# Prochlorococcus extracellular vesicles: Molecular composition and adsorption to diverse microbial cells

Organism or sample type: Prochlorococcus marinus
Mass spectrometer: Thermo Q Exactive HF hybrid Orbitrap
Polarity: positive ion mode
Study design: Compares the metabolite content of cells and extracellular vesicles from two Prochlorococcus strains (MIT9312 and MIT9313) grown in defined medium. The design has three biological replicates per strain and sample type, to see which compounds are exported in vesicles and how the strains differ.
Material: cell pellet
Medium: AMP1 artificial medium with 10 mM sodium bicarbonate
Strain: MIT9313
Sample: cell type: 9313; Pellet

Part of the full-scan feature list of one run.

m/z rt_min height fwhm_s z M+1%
337.161 4.68 1.5e5 31 - -
354.337 4.68 9.6e4 261 - -
336.326 4.68 8.6e4 250 - -
277.111 4.68 7.5e4 19 - -
380.875 4.68 5.7e4 13 - -
186.076 4.70 5.9e4 36 - -
298.089 4.71 9.4e4 25 - -
138.055 4.73 1.1e5 89 - -
209.102 4.74 1.3e5 24 - -
231.116 4.74 6.4e4 19 - -
102.075 4.76 5.6e4 16 - -
215.175 4.78 8.1e4 287 - -
231.084 4.78 7.6e4 23 - -
226.129 4.78 5.7e4 11 - -
140.682 4.84 6.9e4 121 - -
141.547 4.84 6.7e4 120 - -
85.051 4.87 7.2e4 17 - -
150.128 4.87 6.1e4 126 - -
117.103 4.87 5.5e4 7 - -
107.050 4.90 8.9e4 15 - -
120.102 4.95 1.5e5 12 - -
239.212 4.95 9.2e4 23 - -
139.062 5.01 5.7e4 37 - -
112.062 5.03 1.0e5 19 - -
183.143 5.05 5.6e4 15 - -
234.918 5.06 3.2e5 37 - -
274.910 5.06 2.5e5 42 - -
190.051 5.06 1.2e5 228 - -
250.892 5.06 1.2e5 38 - -
340.882 5.06 1.0e5 52 - -
290.884 5.06 8.9e4 42 - -
243.226 5.06 6.2e4 81 - -
352.201 5.06 5.8e4 130 - -
555.318 5.06 5.6e4 120 - -
438.379 5.08 1.2e5 183 - -
181.170 5.09 4.1e5 300 - -
531.201 5.09 3.2e5 111 1 19
587.453 5.09 1.3e5 129 - -
221.128 5.09 1.3e5 130 - -
405.135 5.09 1.2e5 26 - -
